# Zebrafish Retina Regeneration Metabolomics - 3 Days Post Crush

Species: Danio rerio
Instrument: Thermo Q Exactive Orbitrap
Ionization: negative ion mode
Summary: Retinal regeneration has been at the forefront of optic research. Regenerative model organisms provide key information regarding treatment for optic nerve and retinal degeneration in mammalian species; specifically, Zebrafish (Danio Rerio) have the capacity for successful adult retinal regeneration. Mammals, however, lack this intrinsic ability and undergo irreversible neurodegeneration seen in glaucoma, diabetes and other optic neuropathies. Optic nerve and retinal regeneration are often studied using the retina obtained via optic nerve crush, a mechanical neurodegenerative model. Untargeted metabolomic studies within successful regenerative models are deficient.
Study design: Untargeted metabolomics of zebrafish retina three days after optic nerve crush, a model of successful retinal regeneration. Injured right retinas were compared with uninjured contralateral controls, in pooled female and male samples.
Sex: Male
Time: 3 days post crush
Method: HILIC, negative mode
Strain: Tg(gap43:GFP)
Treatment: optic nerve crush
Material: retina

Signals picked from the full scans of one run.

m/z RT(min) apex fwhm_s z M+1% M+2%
141.016 9.17 1.2e7 5 - - -
155.001 9.22 4.2e6 19 - - -
116.928 9.24 1.9e7 7 - - -
116.928 9.29 2.0e7 14 - - -
201.025 9.29 1.6e7 29 1 6 14
89.023 9.33 2.8e6 22 - - -
155.001 9.36 4.2e6 21 - - -
154.062 9.43 2.9e7 12 - - -
116.928 9.48 1.8e7 3 - - -
116.928 9.54 1.9e7 4 - - -
140.011 9.54 2.7e6 48 - - -
154.061 9.55 3.0e7 10 1 0 1
116.928 9.62 1.7e7 4 - - -
116.928 9.69 1.8e7 4 - - -
119.034 9.73 4.6e6 62 - - -
116.928 9.78 1.8e7 12 - - -
116.928 9.87 1.6e7 7 - - -
141.016 9.87 1.4e7 7 - - -
217.003 9.89 6.8e6 97 1 7 -
154.061 9.94 2.6e7 8 - - -
155.001 9.94 3.7e6 8 - - -
116.928 9.97 1.6e7 6 - - -
141.016 9.97 1.5e7 15 - - -
154.061 10.06 2.4e7 5 - - -
155.001 10.08 3.7e6 5 - - -
116.928 10.10 1.6e7 4 - - -
133.013 10.10 4.7e6 7 - - -
119.034 10.15 4.2e6 5 - - -
154.062 10.17 2.4e7 10 - - -
155.001 10.17 3.6e6 15 - - -
133.013 10.22 4.9e6 14 - - -
141.016 10.30 1.5e7 4 - - -
116.928 10.32 1.5e7 13 - - -
116.928 10.36 1.4e7 4 - - -
119.034 10.39 4.2e6 4 - - -
141.016 10.41 1.6e7 10 - - -
155.001 10.46 3.5e6 8 - - -
133.013 10.48 4.9e6 16 - - -
116.928 10.51 1.5e7 4 - - -
235.974 10.51 3.2e6 211 1 6 -
119.034 10.53 4.3e6 12 - - -
154.062 10.55 1.9e7 14 - - -
155.001 10.57 3.5e6 7 - - -
116.928 10.60 1.4e7 8 - - -
119.034 10.62 4.5e6 9 - - -
116.928 10.67 1.4e7 17 - - -
155.001 10.69 3.6e6 8 - - -
116.928 10.76 1.4e7 4 - - -
155.001 10.81 3.5e6 5 - - -
141.016 10.88 1.6e7 17 - - -
116.928 10.88 1.4e7 4 - - -
155.001 10.93 3.6e6 6 - - -
116.928 11.00 1.6e7 8 - - -
155.001 11.02 3.8e6 5 - - -
141.016 11.07 1.4e7 9 - - -
116.928 11.09 1.9e7 4 - - -
133.013 11.12 3.5e6 4 - - -
116.928 11.16 2.2e7 6 - - -
155.001 11.18 4.6e6 9 - - -
141.016 11.19 1.1e7 5 - - -
119.034 11.21 4.3e6 8 - - -
141.016 11.25 1.1e7 22 - - -
117.928 11.26 3.0e6 183 - - -
117.928 11.37 3.9e6 8 - - -
158.938 11.42 5.7e6 14 - - -
116.928 11.44 4.0e7 18 1 0 -
155.001 11.44 5.9e6 16 - - -
116.928 11.47 4.3e7 7 1 0 -
158.938 11.49 7.1e6 4 - - -
117.928 11.49 5.3e6 6 - - -
155.001 11.51 6.6e6 4 - - -
116.928 11.54 5.5e7 7 1 0 -
158.938 11.56 9.3e6 4 - - -
116.927 11.58 5.4e7 3 - - -
114.933 11.58 2.7e6 21 - - -
116.927 11.63 6.0e7 4 1 0 3
310.903 11.63 3.9e6 43 - - -
116.928 11.65 6.0e7 4 1 0 3
117.928 11.65 7.0e6 9 - - -
232.925 11.65 4.6e6 62 - - -
114.933 11.65 3.1e6 5 - - -
158.938 11.67 1.9e7 6 - - -
155.001 11.68 7.7e6 10 - - -
117.928 11.72 7.2e6 4 - - -
159.939 11.72 2.9e6 9 - - -
116.928 11.75 7.0e7 10 - - -
158.938 11.75 3.1e7 4 - - -
117.928 11.81 8.0e6 5 - - -
155.001 11.82 1.0e7 8 - - -
116.928 11.84 7.1e7 8 - - -
114.933 11.84 3.7e6 25 - - -
216.854 11.88 2.5e6 40 - - -
116.928 11.89 7.3e7 5 - - -
133.013 11.89 6.8e6 7 - - -
158.938 11.91 4.4e7 9 - - -
119.034 12.01 3.6e6 13 - - -
116.928 12.03 6.9e7 12 - - -
156.944 12.07 2.5e6 31 - - -
159.939 12.10 5.5e6 23 - - -
117.928 12.12 7.3e6 7 - - -
133.013 12.14 7.2e6 7 1 4 -
116.928 12.17 6.4e7 5 - - -
159.939 12.19 5.3e6 5 - - -
116.928 12.22 6.4e7 10 - - -
158.938 12.24 4.9e7 20 - - -
141.016 12.26 6.8e6 37 - - -
155.001 12.36 8.7e6 7 - - -
159.939 12.36 5.7e6 13 - - -
116.928 12.43 6.3e7 9 - - -
158.938 12.43 5.0e7 8 - - -
117.928 12.43 7.2e6 12 - - -
141.016 12.43 6.5e6 26 - - -
116.928 12.52 6.0e7 10 1 0 -
117.928 12.63 6.7e6 5 - - -
155.001 12.64 8.3e6 50 - - -
119.034 12.64 3.5e6 7 - - -
156.944 12.64 2.7e6 55 - - -
159.939 12.76 5.7e6 10 - - -
117.928 12.85 6.6e6 7 - - -
141.016 12.85 6.2e6 37 - - -
159.939 12.85 5.8e6 5 - - -
182.988 12.85 3.0e6 86 - - -
116.928 12.90 5.9e7 22 - - -
158.938 12.92 5.1e7 10 - - -
116.928 13.08 5.6e7 18 - - -
159.939 13.08 5.6e6 5 - - -
158.938 13.11 4.8e7 12 - - -
159.939 13.17 5.5e6 6 - - -
116.928 13.27 5.2e7 6 - - -
116.928 13.31 5.4e7 15 - - -
158.938 13.31 4.8e7 22 - - -
159.939 13.31 5.7e6 8 - - -
156.944 13.31 2.4e6 50 - - -
119.034 13.39 3.4e6 15 - - -
116.928 13.59 5.1e7 9 - - -
159.939 13.59 5.2e6 9 - - -
158.938 13.64 4.6e7 12 - - -
159.939 13.64 5.4e6 7 - - -
116.928 13.81 5.0e7 15 - - -
158.938 13.81 4.4e7 6 - - -
133.013 13.81 8.8e6 41 1 5 -
159.939 13.83 5.2e6 15 - - -
155.001 13.86 7.1e6 20 - - -
119.034 13.86 3.5e6 32 - - -
158.938 13.93 4.5e7 13 - - -
116.928 14.06 5.1e7 15 - - -
155.001 14.07 7.0e6 25 - - -
159.939 14.07 5.1e6 6 - - -
116.928 14.09 4.7e7 4 - - -
116.928 14.16 4.7e7 4 - - -
158.938 14.20 4.6e7 7 - - -
116.928 14.21 5.2e7 5 - - -
141.016 14.21 5.6e6 77 - - -
159.939 14.21 5.3e6 16 - - -
116.928 14.27 4.8e7 3 - - -
116.928 14.32 4.8e7 4 1 0 -
117.928 14.37 5.2e6 5 - - -
158.938 14.41 4.5e7 13 - - -
159.939 14.41 5.1e6 18 - - -
116.928 14.42 5.0e7 20 1 0 -
158.938 14.54 4.5e7 10 - - -
117.928 14.54 5.5e6 8 - - -
158.938 14.63 4.4e7 8 - - -
116.928 14.74 4.9e7 8 - - -
116.928 14.82 4.7e7 5 - - -
133.013 14.82 8.9e6 17 - - -
116.928 14.89 4.8e7 10 - - -
